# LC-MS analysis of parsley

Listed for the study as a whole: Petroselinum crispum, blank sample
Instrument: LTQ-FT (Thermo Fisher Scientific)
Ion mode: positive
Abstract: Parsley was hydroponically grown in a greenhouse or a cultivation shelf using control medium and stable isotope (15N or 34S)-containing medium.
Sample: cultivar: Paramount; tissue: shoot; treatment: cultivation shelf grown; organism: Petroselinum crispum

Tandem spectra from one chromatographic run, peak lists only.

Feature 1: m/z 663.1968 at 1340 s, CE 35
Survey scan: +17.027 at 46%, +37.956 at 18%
(455.1956,1000)
(574.1807,292)
(530.9367,233)
(320.2988,160)
(319.2890,154)
(643.3654,151)
(644.3738,149)
(626.8464,139)
(551.5682,93)
(540.2985,76)
(197.0198,60)

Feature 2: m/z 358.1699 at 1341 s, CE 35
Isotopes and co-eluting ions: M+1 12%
(296.0087,1000)
(294.8860,837)
(341.8811,484)
(341.2807,279)
(259.8328,270)
(258.9323,183)
(272.1504,180)
(151.1086,143)
(314.1685,96)
(339.3011,96)
(313.1575,78)
(209.8135,75)
(114.9732,75)
(196.1216,75)
(258.3023,66)
(110.0045,61)
(241.9927,60)
(243.9784,57)
(273.2314,46)
(178.1747,45)
(178.9981,43)
(116.0233,40)

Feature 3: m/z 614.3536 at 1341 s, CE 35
(485.3757,1000)
(355.2876,490)
(596.2930,465)
(518.7717,446)
(595.4966,425)
(443.7388,371)
(351.3482,275)
(573.3355,264)
(356.0244,258)
(525.6448,244)
(534.3856,235)
(379.1375,225)
(598.2979,223)
(511.9266,220)
(486.2784,212)
(406.1922,201)
(369.2449,191)
(467.3674,181)
(450.3196,179)
(481.1387,153)
(541.9311,132)
(296.1437,120)

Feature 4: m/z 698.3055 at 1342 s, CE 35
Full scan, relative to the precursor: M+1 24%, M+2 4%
(530.2470,1000)
(360.3501,268)
(511.2242,156)
(567.9619,56)
(656.6752,56)
(520.0132,55)
(223.2357,53)
(576.2714,50)
(567.1285,43)
(407.4861,38)
(207.0462,31)
(557.2419,29)
(553.1214,28)
(506.9286,27)
(297.1472,27)
(379.1505,24)
(536.1216,19)
(337.1895,17)
(566.0274,14)
(681.9321,14)

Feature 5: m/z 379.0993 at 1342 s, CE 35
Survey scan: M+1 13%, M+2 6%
(363.0822,1000)
(233.0166,590)
(335.0933,551)
(263.0527,394)
(218.8938,276)
(291.1427,225)
(362.4071,200)
(247.1453,171)
(293.0193,137)
(345.0965,128)
(250.9263,120)
(318.9435,113)
(317.0616,109)
(280.3442,96)
(244.9900,90)
(249.2505,69)
(289.2091,62)
(305.2988,53)
(201.1472,51)
(217.0601,51)
(334.0902,51)
(337.1688,46)

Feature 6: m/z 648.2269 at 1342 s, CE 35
(440.0842,1000)
(567.1324,814)
(444.1566,730)
(277.9728,597)
(515.8723,585)
(615.1915,532)
(392.0743,512)
(560.3918,402)
(556.8702,319)

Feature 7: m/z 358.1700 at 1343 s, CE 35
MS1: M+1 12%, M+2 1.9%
(295.9278,1000)
(341.6586,868)
(294.8312,688)
(259.7738,322)
(151.0100,202)
(258.7517,196)
(195.9912,133)
(209.0600,114)
(272.2102,108)
(197.0080,75)
(315.2740,73)
(114.9845,56)
(210.0287,54)
(110.0566,44)
(115.9610,43)
(227.0493,40)
(152.0983,40)
(273.1192,32)
(312.6915,31)
(244.1400,29)
(145.0500,28)
(226.1431,27)

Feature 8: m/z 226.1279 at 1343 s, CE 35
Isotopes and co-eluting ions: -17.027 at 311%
(208.8505,1000)
(208.1424,222)
(163.0541,98)
(180.0269,28)
(180.9914,23)
(210.1152,22)
(182.0564,18)
(197.9711,13)
(184.9907,12)
(190.9964,10)

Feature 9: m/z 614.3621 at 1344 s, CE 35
(485.1370,1000)
(355.1398,786)
(591.8412,712)
(244.1510,521)
(404.2247,519)
(395.1658,382)
(482.2159,374)
(519.0250,366)
(480.0278,326)
(356.2462,301)
(391.7993,298)
(554.8862,297)
(595.5395,280)
(584.6381,269)
(570.4614,268)
(596.2086,237)
(272.9623,213)
(342.1228,198)
(351.3673,122)
(608.1354,112)
(552.2397,83)
(539.5141,76)

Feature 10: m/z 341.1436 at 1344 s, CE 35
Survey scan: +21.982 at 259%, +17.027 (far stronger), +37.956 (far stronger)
(323.0786,1000)
(237.0977,475)
(324.0894,223)
(278.9125,206)
(208.9131,193)
(294.9394,192)
(162.9701,171)
(214.1203,126)
(297.1614,126)
(191.1799,111)
(271.1093,107)
(280.1988,82)
(218.1385,78)
(201.9609,75)
(313.3486,72)
(325.1760,71)
(267.2247,66)
(250.8956,56)
(326.2480,52)
(200.0681,51)
(298.1343,47)
(110.0193,46)

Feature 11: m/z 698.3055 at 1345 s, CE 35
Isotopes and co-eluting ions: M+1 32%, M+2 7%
(609.0800,1000)
(601.0071,876)
(392.0294,569)
(663.0474,501)
(508.7231,289)
(512.2373,284)
(578.7016,208)
(649.6689,207)
(551.2592,165)
(386.3068,133)

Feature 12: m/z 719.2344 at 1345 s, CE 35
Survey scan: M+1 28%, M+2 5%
(702.2656,1000)
(541.7442,769)
(683.7982,689)
(481.3031,531)
(399.1511,399)
(630.0483,328)
(581.0076,289)
(487.4691,239)
(295.9308,193)
(497.5543,185)
(585.9787,175)
(369.3484,154)
(452.1578,132)

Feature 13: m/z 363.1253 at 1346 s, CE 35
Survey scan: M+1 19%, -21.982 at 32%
(231.2355,1000)
(345.0329,934)
(344.2543,625)
(229.0009,500)
(275.1996,490)
(319.1306,353)
(317.2727,287)
(333.1868,281)
(273.2150,250)
(322.0984,170)
(272.1245,169)
(320.2644,168)
(258.1031,154)
(274.1448,137)
(326.1396,131)
(201.1205,130)
(208.9561,129)
(259.0667,120)
(321.2391,117)
(134.0143,117)
(289.0230,97)
(346.1207,91)

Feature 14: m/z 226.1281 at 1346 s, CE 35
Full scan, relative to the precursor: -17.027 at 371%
(162.9762,1000)
(179.9572,399)
(180.9001,183)
(144.9978,176)
(120.0539,124)
(197.9911,112)
(181.9969,97)
(184.1293,85)
(210.2297,84)
(184.9391,80)
(191.0846,79)
(144.0967,69)
(163.9869,65)
(127.9720,61)
(153.9876,54)
(106.9371,44)
(136.0665,41)
(129.0020,38)
(206.1298,37)
(151.8827,37)
(111.0310,36)
(139.9519,32)

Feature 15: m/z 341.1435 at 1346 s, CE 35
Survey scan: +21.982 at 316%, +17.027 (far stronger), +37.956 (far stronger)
(323.0800,1000)
(237.0929,579)
(294.8616,167)
(251.2589,146)
(145.0755,140)
(163.0061,122)
(199.8091,110)
(193.1435,91)
(208.9922,80)
(312.2884,79)
(297.9049,73)
(296.2677,72)
(132.0617,68)
(332.8801,65)
(234.2982,65)
(297.2315,60)
(202.2375,56)
(313.0001,44)
(243.0441,42)
(163.9275,42)
(324.1344,42)
(279.0575,40)

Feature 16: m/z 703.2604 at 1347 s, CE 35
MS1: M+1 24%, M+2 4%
(513.3129,1000)
(687.3987,794)
(569.0683,733)
(537.1505,715)
(363.3682,521)
(489.3182,453)
(339.3334,388)
(540.9333,376)
(478.9560,192)
(336.9147,165)
(655.1999,165)
(395.2223,104)

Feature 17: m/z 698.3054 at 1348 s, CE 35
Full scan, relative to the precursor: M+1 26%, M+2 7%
(358.8140,1000)
(567.1525,839)
(594.6259,479)
(250.7864,471)
(637.2161,443)
(607.4407,162)

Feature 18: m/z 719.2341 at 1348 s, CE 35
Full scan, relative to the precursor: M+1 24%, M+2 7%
(577.1649,1000)
(688.2880,878)
(571.0560,324)
(539.8654,140)

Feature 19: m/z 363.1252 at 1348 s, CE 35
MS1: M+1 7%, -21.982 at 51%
(231.2100,1000)
(345.1444,957)
(275.0929,657)
(333.2254,604)
(315.0292,474)
(343.7574,417)
(317.0010,387)
(273.0682,322)
(319.1541,286)
(229.2067,238)
(215.0118,201)
(281.1459,188)
(261.2245,148)
(354.1350,133)
(297.1870,129)
(197.0357,127)
(305.2010,123)
(301.0233,121)
(154.9181,120)
(236.0410,118)
(320.2246,115)
(243.1753,110)

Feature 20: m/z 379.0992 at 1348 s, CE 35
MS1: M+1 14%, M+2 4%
(251.1010,1000)
(334.1327,434)
(335.9548,398)
(231.9587,372)
(362.1538,263)
(232.9242,237)
(361.0676,198)
(343.2422,169)
(179.0537,127)
(371.9006,113)
(248.0397,95)
(264.7597,91)
(343.9978,79)
(230.7789,70)
(305.1620,69)
(276.0357,68)
(277.8214,63)
(273.1191,53)
(277.1242,51)
(346.1136,45)
(247.1122,45)
(234.2229,42)

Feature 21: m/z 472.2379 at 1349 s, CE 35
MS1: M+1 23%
(368.0341,1000)
(394.9846,364)
(264.1603,324)
(426.2484,183)
(302.2018,127)
(425.0460,95)
(324.2776,79)
(295.0947,78)
(368.9155,77)
(339.7236,65)
(258.8132,64)
(380.1701,58)
(335.1102,48)
(397.7886,46)
(323.1967,44)
(405.9867,41)
(379.2852,34)
(290.1467,33)
(244.9957,33)
(227.2591,29)
(435.8887,25)
(294.2211,23)

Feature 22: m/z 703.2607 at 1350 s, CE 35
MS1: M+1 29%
(363.2781,1000)
(541.3569,880)
(615.8006,817)
(531.7376,703)
(629.8499,443)
(491.1902,395)
(513.4294,350)
(605.2402,307)
(394.8564,128)
(588.3028,119)
(499.3166,72)
(495.0424,72)
(656.8186,66)
(221.1837,47)
(533.2333,47)

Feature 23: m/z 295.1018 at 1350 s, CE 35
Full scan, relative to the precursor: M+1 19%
(277.1600,1000)
(258.9802,855)
(114.9868,830)
(228.2544,735)
(205.1958,597)
(144.9886,496)
(190.1205,385)
(241.1722,351)
(249.1288,308)
(96.8783,292)
(132.9060,245)
(214.0956,162)
(223.0097,123)
(267.0959,110)
(276.1822,107)
(169.1503,93)
(126.9525,92)
(120.9991,87)
(208.7606,85)
(262.2974,78)
(272.1937,71)
(184.1233,69)

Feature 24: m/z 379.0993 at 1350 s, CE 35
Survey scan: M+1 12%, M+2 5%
(333.9452,1000)
(336.1814,710)
(251.1678,670)
(361.1643,466)
(231.9979,464)
(247.0442,392)
(335.3031,332)
(367.6554,216)
(288.7978,182)
(339.2198,153)
(317.2253,150)
(362.1753,142)
(371.0753,126)
(233.9401,125)
(231.0816,114)
(233.0184,107)
(277.0539,102)
(243.8712,102)
(216.0640,102)
(137.0530,100)
(364.1460,87)
(217.9024,87)

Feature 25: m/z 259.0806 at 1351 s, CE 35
(145.9321,1000)
(212.9997,642)
(241.1217,418)
(217.9274,398)
(231.0367,147)
(184.9663,131)
(199.0207,113)
(114.9545,106)
(222.9575,104)
(228.8940,99)
(203.1310,91)
(145.0338,90)
(168.9796,80)
(249.7904,52)
(235.8035,52)
(192.9352,48)
(159.0034,44)
(154.8642,44)
(230.1215,43)
(126.9594,40)
(97.0506,39)
(117.0715,34)

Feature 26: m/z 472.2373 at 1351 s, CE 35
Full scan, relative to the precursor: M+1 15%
(368.0067,1000)
(264.1037,443)
(426.1558,240)
(294.9791,168)
(395.0155,148)
(339.8442,145)
(425.1855,75)
(345.2812,60)
(323.9951,57)
(381.8829,53)
(258.8012,48)
(258.0528,43)
(302.6815,42)
(340.7506,41)
(174.1547,30)
(301.9746,28)
(255.1916,25)
(408.0229,25)
(290.1094,23)
(397.3456,22)
(423.9160,21)
(372.4522,20)

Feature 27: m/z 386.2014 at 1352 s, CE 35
(294.7800,1000)
(368.3240,653)
(258.8879,557)
(340.1457,433)
(281.0050,336)
(370.9207,277)
(321.9451,261)
(255.2128,245)
(299.1092,220)
(165.2047,201)
(224.0241,200)
(241.0298,198)
(340.7793,195)
(115.0176,195)
(333.0730,189)
(378.2722,159)
(327.2364,134)
(162.0975,133)
(275.9037,126)
(369.0287,116)
(211.8467,77)
(229.0522,72)

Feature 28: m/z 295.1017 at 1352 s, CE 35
(276.9323,1000)
(114.9761,837)
(228.1857,831)
(259.0208,706)
(144.9852,521)
(271.2079,482)
(205.1435,373)
(97.0205,313)
(248.9951,280)
(133.0006,252)
(190.1949,226)
(241.2191,170)
(174.9445,164)
(272.1676,134)
(214.0355,124)
(229.2335,99)
(222.9366,83)
(169.0362,78)
(235.2386,65)
(267.0947,64)
(278.1408,63)
(147.0510,51)

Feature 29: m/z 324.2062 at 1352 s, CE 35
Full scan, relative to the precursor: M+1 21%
(268.1528,1000)
(212.1447,34)

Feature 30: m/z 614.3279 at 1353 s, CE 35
(485.2559,1000)
(356.2781,654)
(482.1166,520)
(355.2058,394)
(483.9232,289)
(452.1184,253)
(361.3102,223)
(231.9433,193)
(596.1833,191)
(557.9880,138)
(493.2128,124)
(395.1888,98)
(523.8363,93)
(467.3550,85)
(423.9431,82)
(409.9340,76)
(411.6862,73)
(568.1347,64)
(211.0231,55)
(552.3691,55)
(483.0659,48)
(597.1516,29)

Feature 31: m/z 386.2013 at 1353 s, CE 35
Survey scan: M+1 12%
(258.8423,1000)
(295.0389,946)
(369.2552,722)
(368.1691,674)
(314.3801,584)
(365.9978,389)
(282.3221,378)
(304.7026,345)
(340.2013,332)
(191.0779,277)
(323.9697,266)
(236.1412,193)
(257.9524,187)
(312.2366,178)
(362.3451,176)
(321.9343,159)
(179.9076,139)
(162.9715,132)
(299.9832,118)
(189.0578,116)
(218.1212,106)
(297.0216,104)

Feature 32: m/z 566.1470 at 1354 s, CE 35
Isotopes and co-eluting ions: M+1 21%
(379.1396,1000)
(547.9712,817)
(522.2379,243)
(505.9890,237)
(396.1383,222)
(226.1584,182)
(501.0845,172)
(429.0513,168)
(211.1936,166)
(433.9948,151)
(467.1496,124)
(504.3344,115)
(529.3657,113)
(388.2219,110)
(383.1003,109)
(327.9783,99)
(395.0425,98)
(363.2137,98)
(530.7305,93)
(223.1180,90)
(374.3056,87)
(432.4350,86)

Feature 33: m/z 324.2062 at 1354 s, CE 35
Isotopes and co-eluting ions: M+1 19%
(268.1375,1000)
(212.1872,32)

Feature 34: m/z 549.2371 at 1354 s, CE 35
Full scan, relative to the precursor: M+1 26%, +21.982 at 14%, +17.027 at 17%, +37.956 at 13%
(296.8053,1000)
(378.7824,860)
(323.0292,538)
(415.0298,512)
(513.9205,462)
(417.2442,444)
(452.7126,357)
(369.2405,357)
(431.0403,354)
(384.7183,337)
(503.1042,320)
(530.7625,276)
(209.0888,269)
(340.1555,245)
(503.9799,225)
(287.1836,223)
(211.8829,200)
(531.4400,179)
(301.1453,169)
(363.2411,155)
(429.3116,145)
(474.3566,73)

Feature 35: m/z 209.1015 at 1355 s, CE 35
(162.8852,1000)
(191.0528,235)
(144.8989,68)
(167.9539,49)
(181.0939,35)
(192.9759,35)
(151.0632,25)
(192.0508,20)
(166.9864,18)
(149.1055,15)
(153.1411,15)
(194.0462,15)
(135.0744,14)
(127.0275,13)
(177.1813,12)

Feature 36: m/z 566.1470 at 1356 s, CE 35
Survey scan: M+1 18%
(522.3189,1000)
(379.2286,763)
(396.1373,339)
(484.3975,308)
(424.5163,201)
(548.1243,170)
(402.6748,165)
(433.9044,164)
(531.0584,164)
(547.3975,128)
(226.0144,128)
(475.9598,126)
(519.0670,113)
(218.2036,97)
(389.9604,72)
(477.9836,69)
(519.7217,65)
(286.2500,60)
(447.8031,60)
(404.3970,56)
(415.1254,50)

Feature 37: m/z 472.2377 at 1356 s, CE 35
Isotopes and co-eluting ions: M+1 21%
(368.7090,1000)
(427.1014,118)
(395.2935,113)
(263.9275,97)
(369.8348,96)
(455.1914,71)
(265.2033,62)
(368.0646,61)
(302.7987,52)
(396.2311,49)
(308.7949,43)
(341.1225,38)
(456.4320,36)
(391.8223,33)
(339.2997,33)
(175.1822,33)
(353.0579,31)
(325.0159,27)
(399.0181,24)
(279.0189,22)
(371.9670,21)
(295.1470,21)

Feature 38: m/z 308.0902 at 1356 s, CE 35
(178.9982,1000)
(161.9630,249)
(233.0240,172)
(290.1529,98)
(130.0313,62)
(298.8428,57)
(205.9489,56)
(262.0593,51)
(243.8908,40)
(291.1868,27)
(275.7892,24)
(143.9645,23)
(197.9653,22)
(272.0479,16)
(289.1586,15)
(252.2717,14)

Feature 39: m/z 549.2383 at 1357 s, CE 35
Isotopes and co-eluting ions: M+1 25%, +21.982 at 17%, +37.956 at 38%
(369.1270,1000)
(453.7658,832)
(531.1486,763)
(463.0845,426)
(387.0453,346)
(503.2115,297)
(375.0583,294)
(401.0745,279)
(361.7145,266)
(333.2286,235)
(420.9824,230)
(365.4130,208)
(341.1395,175)
(530.4505,156)
(431.1381,150)
(301.0929,131)
(208.9839,114)
(451.2116,113)
(323.2589,111)
(415.0093,85)
(378.1774,68)
(397.4238,62)

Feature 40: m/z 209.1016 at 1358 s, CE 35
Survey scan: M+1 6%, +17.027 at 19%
(162.8606,1000)
(191.1165,280)
(145.0179,94)
(168.0140,58)
(181.0370,57)
(193.1190,39)
(173.1218,22)
(167.0271,19)
(164.9596,15)
(151.0988,15)
(153.0258,14)
(149.0025,12)
(125.1332,10)

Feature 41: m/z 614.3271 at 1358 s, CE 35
(356.2443,1000)
(484.1904,681)
(485.3954,591)
(355.0720,552)
(596.6500,420)
(595.9962,417)
(586.3846,318)
(567.7830,259)
(570.0518,209)
(273.1311,202)
(282.2538,166)
(406.0414,154)
(462.4095,130)
(553.2764,83)
(201.8802,79)
(496.0859,69)
(244.9456,61)
(479.7410,57)
(365.2062,35)

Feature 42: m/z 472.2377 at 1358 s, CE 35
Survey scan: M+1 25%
(369.1275,1000)
(406.9132,450)
(265.0157,318)
(395.0265,315)
(325.0569,295)
(396.0719,268)
(427.1615,250)
(174.0986,183)
(458.4590,167)
(264.1256,160)
(464.4984,160)
(455.2950,154)
(398.4503,146)
(258.9721,145)
(337.0798,127)
(426.4798,121)
(242.2609,119)
(371.4598,113)
(296.0612,111)
(341.1650,96)
(369.7432,92)
(353.1257,92)

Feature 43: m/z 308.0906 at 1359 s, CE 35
(178.9716,1000)
(161.9797,223)
(233.0933,182)
(290.1382,98)
(262.0474,70)
(130.0732,58)
(298.8143,54)
(205.9925,48)
(243.8246,39)
(144.0055,29)
(275.7245,26)
(197.9182,22)
(291.0918,21)
(272.1493,15)
(242.8802,14)
(245.0182,12)
(269.8229,11)
(115.9517,11)
(146.1302,10)

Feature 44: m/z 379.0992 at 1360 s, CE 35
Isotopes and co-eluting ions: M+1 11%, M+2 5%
(361.1679,1000)
(247.0654,924)
(335.1914,382)
(363.2527,361)
(333.1449,334)
(264.9775,275)
(341.6527,275)
(261.1447,205)
(181.0232,182)
(369.1364,182)
(276.1064,119)
(209.1802,106)
(343.1007,94)
(200.1110,91)
(300.6946,90)
(161.9831,88)
(146.9152,77)
(370.2013,68)
(256.8095,59)
(317.2775,53)
(297.2386,51)
(278.8168,43)

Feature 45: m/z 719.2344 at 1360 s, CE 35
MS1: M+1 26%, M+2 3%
(589.4710,1000)
(703.4924,738)
(623.2779,629)
(526.3871,436)
(442.4199,388)
(377.2634,277)
(553.1107,250)
(646.0362,133)
(506.3453,93)

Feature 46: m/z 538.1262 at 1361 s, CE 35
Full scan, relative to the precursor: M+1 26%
(334.1015,1000)
(409.0834,656)
(520.2466,102)
(306.1649,101)
(367.9894,88)
(231.0676,70)
(395.0638,70)
(316.9903,51)
(471.9949,23)
(434.1070,19)
(394.1570,15)
(198.9690,14)
(463.2734,13)
(391.0197,11)
(475.3021,11)

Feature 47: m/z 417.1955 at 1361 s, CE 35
(399.2399,1000)
(324.9243,195)
(299.1655,163)
(168.9939,161)
(311.3866,153)
(290.9659,140)
(236.8574,140)
(269.1621,139)
(239.2507,134)
(407.2530,123)
(130.0023,97)
(393.6802,87)
(379.3123,82)
(312.0404,80)
(241.2402,75)
(375.9787,75)
(352.1708,71)
(331.1850,67)
(402.2679,65)
(353.1328,65)
(281.9630,64)
(300.3647,60)

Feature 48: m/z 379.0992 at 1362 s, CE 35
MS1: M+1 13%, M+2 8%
(246.8024,1000)
(361.2599,835)
(333.1374,604)
(260.9521,509)
(289.1488,491)
(334.2453,406)
(279.0430,311)
(201.0234,246)
(315.1381,244)
(360.0977,242)
(369.6574,208)
(189.1741,184)
(259.1255,163)
(334.9914,152)
(323.0110,138)
(190.2061,138)
(294.2569,126)
(185.1644,108)
(225.1207,108)
(266.1741,106)
(235.1035,99)
(276.1508,67)

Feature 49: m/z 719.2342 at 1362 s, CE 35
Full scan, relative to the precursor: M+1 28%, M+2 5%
(581.3748,1000)
(321.2545,633)
(703.4913,604)
(218.9852,438)
(381.0298,383)
(645.7945,382)
(379.3312,243)
(528.9627,242)
(307.0019,226)
(559.4032,183)
(622.8604,118)

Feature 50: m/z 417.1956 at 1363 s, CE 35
(399.0396,1000)
(302.0910,370)
(400.4440,198)
(310.6860,176)
(374.2955,166)
(312.2549,162)
(381.3152,138)
(247.1288,129)
(388.1693,119)
(313.1141,115)
(326.2231,108)
(354.1064,96)
(380.2979,81)
(337.0077,80)
(390.2542,77)
(281.1043,76)
(245.1237,73)
(347.2794,73)
(283.1275,73)
(297.2055,72)
(353.0071,71)
(227.1709,62)

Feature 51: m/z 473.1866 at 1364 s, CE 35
(368.4324,1000)
(264.1053,311)
(369.2474,194)
(427.1203,144)
(294.9319,141)
(395.1410,124)
(265.1376,97)
(396.1391,86)
(425.1764,66)
(340.3404,63)
(325.1866,62)
(383.1061,60)
(295.8749,57)
(455.0534,53)
(373.1496,31)
(345.2296,28)
(426.0421,28)
(307.8930,27)
(381.6635,25)
(222.1737,23)
(454.1545,21)
(251.1055,21)

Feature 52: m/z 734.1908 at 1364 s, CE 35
(363.9590,1000)
(525.9855,759)
(394.0575,607)
(642.1096,209)
(496.3470,153)
(436.2313,138)
(716.3758,125)
(629.2690,118)
(601.8619,116)
(490.3031,116)
(508.2790,98)
(666.9606,88)
(209.8256,75)
(556.2360,74)
(258.1385,68)
(601.1797,49)
(600.4631,36)
(329.7861,34)
(288.0128,31)
(377.6786,27)
(395.0542,24)
(469.5087,22)

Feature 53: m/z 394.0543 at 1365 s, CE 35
(364.0405,1000)
(347.9429,48)
(318.0790,48)
(349.9178,27)
(375.4366,19)
(247.2373,16)
(346.7911,15)
(330.1975,13)

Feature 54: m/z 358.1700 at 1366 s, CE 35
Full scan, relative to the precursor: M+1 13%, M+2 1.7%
(294.1476,1000)
(342.9406,444)
(341.6712,394)
(324.9500,361)
(271.1920,335)
(296.0689,319)
(296.9185,316)
(342.3327,201)
(256.2436,155)
(337.1418,150)
(316.3405,149)
(295.2530,148)
(260.8341,130)
(259.0063,96)
(288.9923,82)
(351.2393,72)
(313.9366,62)
(315.2700,62)
(286.1416,62)
(258.2982,62)
(306.9310,54)
(198.2210,53)

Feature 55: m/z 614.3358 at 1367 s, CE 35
(355.0749,1000)
(485.1664,909)
(356.1821,823)
(484.3756,387)
(410.3992,380)
(452.3795,310)
(351.3010,233)
(491.2107,216)
(482.1362,194)
(409.4810,173)
(498.2079,156)
(395.8819,88)
(550.1115,85)
(378.2243,83)
(572.6529,73)
(388.1532,73)
(567.9001,72)
(405.8386,70)
(569.9350,65)
(302.0997,58)
(395.2471,53)
(464.4467,51)

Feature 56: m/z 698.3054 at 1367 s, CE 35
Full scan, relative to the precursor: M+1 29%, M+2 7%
(530.2410,1000)
(360.3492,532)
(581.9318,83)
(636.2714,64)
(681.9397,59)
(283.1461,57)
(220.0605,51)
(608.6110,39)
(571.6890,30)
(524.6920,26)
(552.9470,26)
(513.1818,23)
(654.1874,19)
(379.3878,17)
(567.7508,14)
(538.2392,14)
(471.9207,12)

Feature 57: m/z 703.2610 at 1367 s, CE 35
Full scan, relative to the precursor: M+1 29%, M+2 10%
(364.1905,1000)
(395.8436,840)
(533.7563,709)
(363.1744,396)
(458.2205,299)
(450.9825,276)
(511.9559,243)
(651.2651,227)
(365.1244,222)
(556.9821,218)
(538.4763,138)
(396.4559,136)
(492.5714,129)
(268.2076,122)
(572.3710,84)

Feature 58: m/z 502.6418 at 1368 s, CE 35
(394.9954,1000)
(424.7422,912)
(332.2310,897)
(402.4928,870)
(485.1660,845)
(484.2712,750)
(462.6753,695)
(472.8629,636)
(370.1833,597)
(431.3100,586)
(400.1567,534)
(467.2690,407)
(367.1553,385)
(324.8755,337)
(220.0277,272)
(259.0719,264)
(399.1031,251)
(293.2999,250)
(336.8878,231)
(208.8145,197)
(397.4112,183)
(458.2276,179)

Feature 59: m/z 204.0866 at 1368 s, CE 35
(163.0272,1000)
(186.0213,809)
(125.9763,603)
(168.0237,361)
(156.0202,305)
(143.9400,246)
(162.0203,229)
(180.9453,216)
(114.0206,163)
(158.0468,127)
(96.9591,113)
(144.9882,89)
(176.0642,86)
(84.0399,61)
(138.0299,52)
(147.9961,47)
(85.0639,45)
(95.9354,43)
(97.9447,43)
(127.0138,42)
(189.1576,40)
(186.8826,37)

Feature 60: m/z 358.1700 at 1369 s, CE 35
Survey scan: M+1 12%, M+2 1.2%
(294.8317,1000)
(340.7820,367)
(258.7793,287)
(340.0118,107)
(209.0067,86)
(114.9057,57)
(257.8833,52)
(151.1202,40)
(178.8613,36)
(149.9941,26)
(225.9435,24)
(338.8502,21)
(240.8845,20)
(162.9254,18)
(277.0848,15)
(133.0390,14)

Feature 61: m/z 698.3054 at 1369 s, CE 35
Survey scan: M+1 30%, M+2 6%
(632.4892,1000)
(668.4077,945)
(220.6334,816)
(228.9350,355)

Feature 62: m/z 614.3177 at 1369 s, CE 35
(485.3503,1000)
(596.3672,433)
(356.0518,336)
(597.3044,329)
(484.0690,245)
(595.5688,178)
(482.2248,173)
(567.6169,132)
(406.0593,121)
(569.4246,114)
(421.7493,92)
(530.8396,66)
(439.8606,63)
(409.3760,63)
(427.4607,61)
(571.3470,50)
(437.9532,47)
(466.1595,46)
(355.2881,46)
(578.3206,46)
(568.2278,46)
(592.8856,36)

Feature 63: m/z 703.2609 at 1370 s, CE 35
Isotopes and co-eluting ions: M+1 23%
(363.9981,1000)
(686.2691,313)
(363.0915,285)
(421.1446,283)
(433.4310,263)
(418.3582,244)
(452.4319,190)
(660.5148,189)
(617.8313,188)
(497.7229,161)
(397.0208,131)
(650.7386,105)
(339.0483,99)
(572.2681,83)
(644.7002,60)
(571.2652,54)
(687.8836,54)
(539.0351,49)
